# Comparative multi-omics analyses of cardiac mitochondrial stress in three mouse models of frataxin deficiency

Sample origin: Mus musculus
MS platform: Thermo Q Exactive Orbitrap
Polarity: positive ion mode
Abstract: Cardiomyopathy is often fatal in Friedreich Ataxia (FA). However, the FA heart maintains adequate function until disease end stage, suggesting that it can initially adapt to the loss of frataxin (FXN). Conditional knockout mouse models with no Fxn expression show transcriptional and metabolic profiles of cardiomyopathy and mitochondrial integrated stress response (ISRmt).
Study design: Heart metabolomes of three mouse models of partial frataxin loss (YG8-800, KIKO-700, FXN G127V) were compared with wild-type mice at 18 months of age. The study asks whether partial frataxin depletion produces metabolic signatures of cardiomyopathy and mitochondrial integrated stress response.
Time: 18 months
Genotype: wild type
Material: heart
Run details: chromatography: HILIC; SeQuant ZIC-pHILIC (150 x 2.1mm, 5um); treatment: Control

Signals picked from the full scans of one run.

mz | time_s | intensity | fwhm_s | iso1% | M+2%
81.045 | 6 | 1.6e6 | 4 | - | -
136.062 | 18 | 1.5e6 | 21 | - | -
118.086 | 18 | 1.0e6 | 61 | - | -
171.149 | 23 | 1.0e6 | 21 | - | -
81.045 | 33 | 1.8e6 | 5 | - | -
83.060 | 34 | 2.5e6 | 7 | - | -
136.062 | 41 | 1.0e6 | 40 | - | -
171.149 | 41 | 1.0e6 | 27 | - | -
81.045 | 44 | 1.8e6 | 9 | - | -
83.060 | 53 | 2.5e6 | 11 | - | -
81.045 | 58 | 1.8e6 | 16 | - | -
81.045 | 66 | 1.8e6 | 4 | - | -
171.149 | 68 | 1.0e6 | 12 | - | -
83.060 | 69 | 2.6e6 | 15 | - | -
118.086 | 80 | 8.3e5 | 20 | - | -
171.149 | 87 | 8.8e5 | 12 | - | -
171.149 | 91 | 8.8e5 | 8 | - | -
81.045 | 95 | 1.7e6 | 12 | - | -
171.149 | 100 | 9.3e5 | 12 | - | -
74.096 | 102 | 7.7e5 | 27 | 6 | -
393.286 | 111 | 8.6e6 | 11 | 23 | 3
376.259 | 111 | 3.1e6 | 11 | 22 | 3
434.312 | 111 | 7.2e5 | 9 | 22 | 3
243.183 | 115 | 6.4e5 | 12 | 26 | -
485.358 | 117 | 7.5e5 | 14 | 29 | 6
81.045 | 119 | 1.8e6 | 28 | - | -
316.211 | 119 | 1.5e6 | 10 | 17 | -
613.351 | 121 | 9.8e5 | 14 | 39 | 35
309.227 | 122 | 1.2e6 | 10 | 17 | -
326.253 | 122 | 7.6e5 | 11 | 18 | -
220.089 | 125 | 3.3e6 | 16 | 19 | 30
217.107 | 125 | 7.0e5 | 8 | - | -
238.099 | 126 | 4.7e8 | 13 | 14 | 33
83.060 | 126 | 7.0e6 | 25 | - | -
251.185 | 126 | 2.9e6 | 8 | 15 | -
239.097 | 126 | 2.2e6 | 13 | - | -
114.091 | 126 | 1.1e6 | 54 | - | -
241.094 | 126 | 6.9e5 | 11 | - | -
125.015 | 128 | 6.5e6 | 17 | 8 | 29
235.090 | 128 | 1.4e6 | 14 | 14 | 9
416.227 | 128 | 1.1e6 | 12 | 25 | -
165.010 | 128 | 6.0e5 | 18 | - | -
81.045 | 130 | 2.1e6 | 24 | - | -
171.149 | 131 | 9.8e5 | 46 | - | -
163.031 | 131 | 7.1e5 | 18 | 10 | 36
564.358 | 131 | 5.8e5 | 14 | 29 | -
604.353 | 131 | 5.7e5 | 15 | 36 | -
179.062 | 132 | 4.3e6 | 18 | 11 | 32
520.332 | 132 | 9.6e5 | 12 | 26 | 9
560.327 | 132 | 6.5e5 | 12 | 36 | -
224.083 | 133 | 7.1e7 | 11 | 13 | 33
207.057 | 133 | 1.5e7 | 17 | 13 | 33
166.042 | 133 | 6.4e6 | 16 | 10 | 31
189.046 | 133 | 7.1e5 | 17 | - | -
516.301 | 133 | 6.1e5 | 13 | 25 | -
83.060 | 135 | 6.4e6 | 8 | - | -
432.280 | 135 | 2.7e6 | 10 | 19 | 3
476.306 | 135 | 1.7e6 | 11 | 23 | 3
254.094 | 136 | 3.4e6 | 20 | 15 | 34
206.073 | 136 | 6.8e5 | 11 | 16 | 24
193.143 | 137 | 1.0e6 | 8 | 10 | -
388.254 | 138 | 4.0e6 | 10 | 17 | 3
237.105 | 140 | 5.8e5 | 17 | - | -
344.227 | 141 | 4.1e6 | 9 | 16 | 2
327.201 | 141 | 6.3e5 | 9 | 16 | -
300.201 | 146 | 2.9e6 | 8 | 13 | 2
283.175 | 146 | 1.2e6 | 8 | 13 | 2
123.055 | 149 | 1.3e6 | 28 | - | -
239.149 | 151 | 1.7e6 | 9 | 12 | 2
256.175 | 151 | 1.2e6 | 9 | 10 | -
192.159 | 153 | 1.7e6 | 10 | 11 | -
221.119 | 154 | 7.1e5 | 18 | 15 | -
240.078 | 155 | 4.4e6 | 13 | 12 | 31
221.111 | 158 | 1.1e8 | 20 | 13 | 5
83.060 | 158 | 5.4e6 | 19 | - | -
477.190 | 158 | 7.8e5 | 15 | 27 | 39
222.109 | 158 | 6.6e5 | 19 | - | -
195.123 | 160 | 3.1e6 | 8 | 9 | 1
114.091 | 160 | 1.2e6 | 15 | - | -
230.084 | 160 | 6.1e5 | 8 | 8 | -
83.060 | 164 | 5.4e6 | 9 | - | -
138.091 | 164 | 1.4e6 | 8 | 8 | -
401.129 | 164 | 6.8e5 | 9 | 18 | 4
198.053 | 165 | 1.3e7 | 8 | 6 | 1
181.026 | 165 | 1.1e7 | 8 | 6 | 1
222.052 | 165 | 1.1e7 | 8 | 8 | 1
239.079 | 165 | 2.6e6 | 9 | - | -
244.034 | 165 | 2.4e6 | 8 | 8 | -
203.008 | 165 | 1.7e6 | 8 | 5 | -
316.248 | 165 | 7.9e5 | 15 | 18 | 1
123.055 | 168 | 1.2e6 | 12 | - | -
114.091 | 169 | 1.0e6 | 168 | - | -
314.232 | 169 | 9.4e5 | 13 | 18 | -
130.086 | 169 | 6.1e5 | 8 | 7 | -
81.045 | 172 | 1.8e6 | 20 | - | -
360.201 | 173 | 2.2e6 | 6 | 18 | 3
173.078 | 173 | 1.1e6 | 4 | 6 | -
168.123 | 173 | 1.0e6 | 4 | 8 | -
83.060 | 174 | 4.3e6 | 9 | - | -
151.096 | 174 | 3.7e6 | 5 | 7 | -
360.274 | 174 | 5.9e5 | 8 | 20 | -
288.217 | 176 | 4.2e6 | 6 | 17 | 2
531.310 | 176 | 8.6e5 | 6 | 28 | -
244.190 | 176 | 8.0e5 | 5 | 13 | -
226.180 | 176 | 6.0e5 | 5 | - | -
247.166 | 177 | 3.5e6 | 8 | 13 | -
124.087 | 177 | 2.1e6 | 6 | 7 | -
533.325 | 177 | 1.9e6 | 9 | 28 | 3
286.201 | 177 | 6.9e5 | 6 | 14 | -
332.243 | 178 | 1.3e6 | 6 | 20 | 2
253.100 | 178 | 1.0e6 | 9 | 15 | 9
298.097 | 179 | 1.4e6 | 22 | 10 | 4
83.060 | 182 | 3.5e6 | 7 | - | -
81.045 | 189 | 1.8e6 | 10 | - | -
118.086 | 189 | 9.4e5 | 70 | - | -
260.185 | 190 | 3.2e6 | 27 | 14 | 1
81.045 | 202 | 1.8e6 | 5 | - | -
83.060 | 203 | 3.4e6 | 8 | - | -
123.055 | 204 | 3.9e7 | 21 | 7 | -
83.060 | 206 | 3.5e6 | 8 | - | -
81.045 | 206 | 1.9e6 | 8 | - | -
202.180 | 210 | 4.9e6 | 35 | 12 | 1
302.196 | 210 | 1.1e6 | 62 | 16 | 2
171.149 | 210 | 8.7e5 | 60 | - | -
83.060 | 214 | 3.2e6 | 27 | - | -
96.044 | 222 | 7.5e5 | 15 | 6 | -
81.045 | 224 | 1.8e6 | 23 | - | -
95.060 | 227 | 6.9e5 | 214 | 6 | -
124.087 | 231 | 8.5e5 | 194 | 7 | -
81.045 | 235 | 1.8e6 | 12 | - | -
171.149 | 252 | 8.3e5 | 59 | - | -
83.060 | 254 | 3.4e6 | 22 | - | -
81.045 | 256 | 1.8e6 | 24 | - | -
208.170 | 257 | 6.7e5 | 24 | 13 | -
83.060 | 258 | 2.6e6 | 29 | - | -
83.060 | 261 | 2.5e6 | 4 | - | -
81.045 | 271 | 1.5e6 | 8 | - | -
246.170 | 276 | 1.1e6 | 31 | 13 | -
130.159 | 277 | 3.4e6 | 20 | 0 | -
212.059 | 284 | 7.7e5 | 14 | 6 | 4
81.045 | 285 | 1.6e6 | 7 | - | -
81.045 | 288 | 1.6e6 | 7 | - | -
150.112 | 295 | 1.0e6 | 7 | 6 | -
247.166 | 296 | 9.6e5 | 190 | - | -
252.144 | 298 | 5.9e5 | 17 | 11 | -
235.117 | 298 | 5.8e5 | 17 | 14 | 1
257.099 | 299 | 8.3e5 | 17 | 11 | 1
217.107 | 299 | 6.0e5 | 17 | - | -
123.055 | 300 | 1.8e6 | 45 | - | -
83.060 | 302 | 3.6e6 | 9 | - | -
81.045 | 302 | 1.8e6 | 14 | - | -
118.086 | 303 | 8.3e5 | 70 | - | -
165.051 | 303 | 5.8e5 | 19 | - | -
232.154 | 311 | 5.3e7 | 17 | 12 | 1
83.060 | 311 | 4.4e6 | 18 | - | -
118.086 | 311 | 8.8e5 | 6 | - | -
160.133 | 315 | 8.3e5 | 8 | 8 | -
268.104 | 319 | 1.5e7 | 14 | 11 | 1
81.045 | 320 | 1.7e6 | 8 | - | -
165.051 | 320 | 6.3e5 | 14 | - | -
118.086 | 321 | 1.3e6 | 13 | - | -
83.060 | 324 | 3.3e6 | 5 | - | -
180.138 | 324 | 2.3e6 | 24 | 11 | -
81.045 | 324 | 1.6e6 | 9 | - | -
230.139 | 325 | 7.2e5 | 14 | 11 | -
136.062 | 328 | 1.8e7 | 12 | 0 | -
137.065 | 328 | 1.0e6 | 13 | 2 | -
236.164 | 329 | 1.4e6 | 26 | 16 | -
165.051 | 332 | 7.7e5 | 12 | - | -
276.180 | 336 | 1.3e6 | 17 | 14 | 2
123.055 | 337 | 1.7e6 | 24 | - | -
81.045 | 338 | 1.5e6 | 7 | - | -
165.051 | 338 | 8.6e5 | 7 | - | -
146.117 | 338 | 8.0e5 | 13 | - | -
83.060 | 340 | 2.9e6 | 12 | - | -
114.066 | 342 | 5.1e7 | 12 | 5 | -
227.125 | 342 | 6.7e6 | 9 | 8 | -
136.048 | 342 | 3.0e6 | 13 | 4 | 2
172.119 | 342 | 1.2e6 | 14 | 6 | -
165.051 | 342 | 8.8e5 | 5 | - | -
146.117 | 344 | 2.4e6 | 5 | - | -
249.107 | 344 | 8.3e5 | 9 | 8 | -
115.063 | 344 | 5.8e5 | 12 | 5 | -
171.149 | 346 | 8.6e5 | 42 | - | -
83.060 | 350 | 3.1e6 | 12 | - | -
146.117 | 353 | 7.2e6 | 12 | 7 | -
114.091 | 355 | 8.1e5 | 30 | - | -
118.086 | 357 | 1.2e6 | 38 | - | -
218.139 | 358 | 2.6e7 | 13 | 11 | 1
81.045 | 359 | 1.6e6 | 27 | - | -
234.077 | 361 | 7.7e5 | 70 | - | -
158.117 | 361 | 6.3e5 | 11 | 8 | -
241.154 | 364 | 3.3e6 | 15 | 13 | 1
83.060 | 369 | 4.7e6 | 28 | - | -
229.154 | 371 | 1.8e8 | 13 | 12 | 1
251.136 | 371 | 2.5e6 | 13 | 10 | -
457.301 | 371 | 2.2e6 | 10 | 24 | 3
230.152 | 371 | 1.4e6 | 14 | - | -
171.149 | 371 | 1.0e6 | 45 | - | -
159.028 | 377 | 3.2e6 | 6 | - | -
137.046 | 382 | 9.7e6 | 13 | 6 | -
159.028 | 382 | 4.8e6 | 9 | 6 | -
200.054 | 382 | 9.7e5 | 13 | 9 | -
175.002 | 382 | 9.4e5 | 12 | 5 | 8
295.066 | 382 | 6.9e5 | 9 | 10 | -
83.060 | 389 | 3.4e6 | 12 | - | -
81.045 | 390 | 1.5e6 | 13 | - | -
144.102 | 393 | 2.3e6 | 7 | - | -
118.086 | 393 | 1.1e6 | 31 | - | -
118.122 | 394 | 1.3e6 | 15 | 7 | -
165.051 | 394 | 1.1e6 | 51 | - | -
76.076 | 395 | 1.4e6 | 4 | - | -
144.102 | 397 | 2.9e6 | 7 | 7 | -
118.086 | 397 | 1.2e6 | 14 | - | -
76.076 | 398 | 5.4e6 | 4 | - | -
178.122 | 399 | 9.4e5 | 31 | 11 | -
262.164 | 403 | 4.6e6 | 12 | 13 | 1
166.086 | 405 | 1.5e7 | 12 | 10 | -
120.081 | 405 | 4.8e6 | 10 | 8 | -
123.055 | 405 | 1.7e6 | 55 | - | -
210.050 | 405 | 7.8e5 | 12 | 10 | -
77.079 | 406 | 5.9e5 | 11 | 7 | -
76.076 | 407 | 1.7e7 | 11 | 0 | -
151.144 | 408 | 3.3e7 | 11 | 0 | -
152.147 | 408 | 2.2e6 | 11 | 2 | -
81.045 | 408 | 1.5e6 | 17 | - | -
98.057 | 408 | 6.3e5 | 6 | 4 | -
215.139 | 412 | 9.8e5 | 42 | 11 | -
83.060 | 413 | 5.5e6 | 15 | - | -
81.045 | 413 | 1.6e6 | 12 | - | -
114.091 | 413 | 8.7e5 | 80 | - | -
118.086 | 415 | 1.3e6 | 7 | - | -
205.121 | 417 | 1.7e6 | 10 | - | -
204.123 | 418 | 4.9e8 | 15 | 10 | 1
407.238 | 418 | 1.3e7 | 10 | 19 | 3
226.105 | 418 | 4.7e6 | 12 | 9 | -
86.096 | 418 | 1.2e6 | 11 | 8 | -
85.028 | 418 | 1.1e6 | 15 | - | -
432.270 | 418 | 5.7e5 | 12 | 31 | -
132.102 | 420 | 1.2e7 | 11 | 7 | -
144.102 | 420 | 1.2e6 | 15 | - | -
145.049 | 420 | 8.8e5 | 15 | 6 | -
204.113 | 421 | 3.6e6 | 14 | 9 | -
204.115 | 421 | 2.6e6 | 15 | 12 | -
204.139 | 421 | 6.4e5 | 12 | - | -
119.089 | 423 | 1.4e6 | 5 | - | -
321.201 | 425 | 1.7e6 | 7 | 14 | -
182.048 | 426 | 9.9e5 | 10 | - | -
83.060 | 427 | 4.5e6 | 7 | - | -
196.133 | 427 | 2.6e6 | 35 | 12 | -
81.045 | 427 | 1.4e6 | 12 | - | -
136.076 | 427 | 6.8e5 | 14 | 9 | -
257.147 | 428 | 1.6e6 | 7 | 13 | -
118.086 | 429 | 1.1e8 | 10 | 0 | -
119.089 | 429 | 5.9e6 | 10 | 3 | -
140.068 | 429 | 2.8e6 | 10 | 6 | -
123.055 | 429 | 1.5e6 | 7 | - | -
158.154 | 429 | 8.9e5 | 43 | - | -
235.165 | 429 | 6.5e5 | 7 | 14 | -
176.139 | 431 | 8.4e6 | 11 | 8 | 6
408.148 | 431 | 7.4e5 | 9 | 14 | -
152.107 | 431 | 6.7e5 | 17 | 10 | -
138.043 | 431 | 6.0e5 | 6 | - | -
137.046 | 434 | 4.9e7 | 12 | 6 | -
269.088 | 434 | 1.9e7 | 12 | 10 | 1
291.069 | 434 | 1.1e7 | 17 | 10 | 1
559.150 | 434 | 5.3e6 | 12 | 24 | 5
220.118 | 434 | 5.0e6 | 10 | 10 | 1
537.168 | 434 | 4.3e6 | 10 | 25 | 5
307.043 | 434 | 2.3e6 | 15 | - | -
332.096 | 434 | 2.0e6 | 16 | 14 | 1
123.055 | 434 | 1.6e6 | 75 | - | -
138.043 | 434 | 6.6e5 | 7 | 6 | -
242.100 | 436 | 2.7e6 | 7 | 11 | -
119.089 | 437 | 9.9e5 | 6 | - | -
327.141 | 437 | 7.5e5 | 10 | 13 | -
248.149 | 440 | 1.1e8 | 11 | 12 | 1
132.102 | 440 | 6.4e6 | 11 | 6 | -
86.096 | 442 | 7.3e5 | 11 | 6 | -
83.060 | 443 | 4.5e6 | 17 | - | -
212.128 | 443 | 7.0e5 | 15 | 13 | -
176.128 | 445 | 9.8e6 | 10 | 9 | -
162.076 | 447 | 1.6e6 | 10 | 7 | -
81.045 | 449 | 1.3e6 | 9 | - | -
83.060 | 452 | 3.0e6 | 5 | - | -
171.076 | 453 | 1.5e6 | 12 | 7 | -
83.060 | 456 | 3.8e6 | 13 | - | -
166.086 | 456 | 7.0e5 | 10 | 9 | -
162.112 | 457 | 1.1e6 | 10 | 7 | 8
138.055 | 460 | 1.0e7 | 17 | 8 | -
83.060 | 461 | 3.6e6 | 18 | - | -
81.045 | 461 | 1.4e6 | 34 | - | -
244.092 | 462 | 2.6e6 | 10 | 9 | 29
205.097 | 462 | 2.3e6 | 12 | 12 | -
118.086 | 462 | 2.2e6 | 23 | - | -
112.050 | 462 | 1.8e6 | 10 | 5 | -
188.070 | 462 | 1.4e6 | 12 | 13 | -
266.074 | 463 | 2.6e6 | 9 | 10 | 1
150.058 | 465 | 9.6e6 | 10 | 6 | 4
133.032 | 465 | 1.2e6 | 10 | 4 | 3
220.118 | 466 | 6.2e5 | 10 | 10 | -
180.032 | 469 | 8.0e5 | 10 | 5 | 4
74.096 | 470 | 6.1e5 | 28 | - | -
141.066 | 474 | 1.8e6 | 9 | 7 | -
196.097 | 478 | 1.3e6 | 10 | 10 | -
104.070 | 479 | 1.9e6 | 14 | 4 | -
83.060 | 480 | 3.1e6 | 10 | - | -
171.113 | 481 | 7.8e5 | 62 | - | -
176.128 | 483 | 2.5e7 | 11 | 9 | -
130.086 | 484 | 3.7e6 | 10 | 7 | -
182.117 | 486 | 8.0e5 | 36 | 11 | -
246.094 | 487 | 6.0e5 | 10 | 9 | -
104.107 | 490 | 1.6e6 | 5 | - | -
192.123 | 491 | 3.3e6 | 11 | 8 | 20
81.045 | 491 | 1.3e6 | 14 | - | -
184.064 | 491 | 9.7e5 | 10 | 6 | 5
118.086 | 495 | 1.2e7 | 11 | 6 | -
114.066 | 495 | 1.7e6 | 73 | - | -
72.081 | 495 | 6.2e5 | 10 | 6 | -
170.092 | 496 | 5.2e6 | 10 | 9 | 1
124.087 | 496 | 9.0e5 | 17 | 7 | -
104.071 | 497 | 6.6e5 | 38 | - | -
241.154 | 499 | 2.5e6 | 15 | 12 | 1
168.102 | 499 | 1.1e6 | 9 | 11 | -
160.097 | 500 | 6.5e6 | 11 | 7 | 1
117.074 | 500 | 1.7e6 | 9 | 3 | -
116.070 | 501 | 2.8e7 | 11 | 0 | -
306.080 | 501 | 9.2e5 | 11 | 12 | -
104.107 | 504 | 5.1e7 | 9 | 0 | -
105.110 | 504 | 3.0e6 | 7 | 2 | -
81.045 | 505 | 1.2e6 | 9 | - | -
114.091 | 506 | 8.3e5 | 66 | - | -
123.055 | 508 | 1.5e6 | 10 | - | -
229.154 | 512 | 1.9e8 | 12 | 12 | 1
251.136 | 512 | 1.1e6 | 12 | 14 | -
230.152 | 513 | 1.5e6 | 12 | - | -
206.077 | 513 | 1.3e6 | 131 | 9 | 14
114.091 | 515 | 7.6e5 | 9 | - | -
83.060 | 516 | 3.8e6 | 29 | - | -
165.051 | 517 | 2.7e6 | 107 | 11 | -
162.105 | 521 | 2.2e6 | 7 | - | -
81.045 | 522 | 1.1e6 | 20 | - | -
114.091 | 523 | 8.6e5 | 18 | - | -
163.109 | 524 | 1.2e6 | 12 | 9 | 16
162.112 | 526 | 3.5e8 | 13 | 8 | 1
160.133 | 526 | 1.4e8 | 11 | 9 | -
323.217 | 526 | 2.9e6 | 9 | 15 | -
321.238 | 526 | 2.8e6 | 7 | 16 | -
104.107 | 527 | 4.1e7 | 4 | - | -
83.060 | 527 | 4.3e6 | 15 | - | -
184.094 | 527 | 2.6e6 | 12 | 10 | -
171.149 | 527 | 1.0e6 | 150 | - | -
146.117 | 528 | 1.3e7 | 17 | 7 | -
168.102 | 528 | 4.2e6 | 6 | 9 | -
162.118 | 528 | 2.3e6 | 12 | - | -
265.212 | 529 | 7.4e6 | 7 | 12 | 1
104.107 | 530 | 1.8e8 | 6 | 4 | -
114.066 | 530 | 1.7e6 | 22 | - | -
105.110 | 532 | 1.1e7 | 6 | 2 | -
124.076 | 533 | 1.5e6 | 7 | 7 | -
136.076 | 534 | 7.4e5 | 12 | 11 | -
182.081 | 535 | 5.1e6 | 12 | 9 | -
86.096 | 537 | 1.6e6 | 5 | - | -
126.102 | 538 | 5.3e6 | 5 | 8 | -
170.092 | 539 | 4.0e6 | 4 | - | -
83.060 | 539 | 2.7e6 | 9 | - | -
86.096 | 540 | 2.3e6 | 6 | 5 | -
165.051 | 542 | 2.3e6 | 23 | - | -
170.092 | 543 | 1.9e7 | 5 | - | -
118.086 | 543 | 1.8e6 | 9 | - | -
357.213 | 544 | 5.6e6 | 18 | 17 | 2
106.086 | 544 | 3.9e6 | 6 | - | -
83.060 | 545 | 2.3e6 | 6 | - | -
139.050 | 547 | 2.3e6 | 11 | 7 | -
170.092 | 548 | 3.3e7 | 9 | 8 | -
106.086 | 548 | 4.9e6 | 5 | 0 | -
118.086 | 549 | 2.5e6 | 6 | 6 | -
81.045 | 549 | 1.1e6 | 16 | - | -
204.123 | 551 | 8.0e5 | 10 | 8 | -
125.071 | 552 | 6.2e5 | 33 | 8 | -
175.108 | 554 | 1.8e6 | 10 | 8 | -
197.090 | 556 | 7.2e5 | 11 | 7 | -
176.128 | 561 | 1.1e6 | 11 | 9 | -
234.077 | 561 | 8.5e5 | 69 | - | -
104.070 | 565 | 1.2e6 | 29 | 4 | -
81.045 | 565 | 1.0e6 | 18 | - | -
162.112 | 572 | 2.3e6 | 16 | - | -
171.113 | 572 | 7.2e5 | 40 | - | -
166.053 | 572 | 6.9e5 | 9 | 5 | 4
83.060 | 573 | 2.2e6 | 15 | - | -
165.051 | 577 | 1.1e6 | 20 | - | -
262.128 | 579 | 7.2e6 | 9 | - | -
123.055 | 579 | 1.5e6 | 30 | - | -
114.066 | 581 | 2.2e6 | 50 | - | -
786.163 | 582 | 2.7e6 | 11 | 35 | 9
133.074 | 582 | 2.6e6 | 4 | - | -
83.060 | 583 | 3.5e6 | 14 | - | -
241.129 | 586 | 2.5e6 | 11 | 10 | -
350.101 | 587 | 7.4e5 | 10 | - | -
280.092 | 587 | 7.2e5 | 13 | - | -
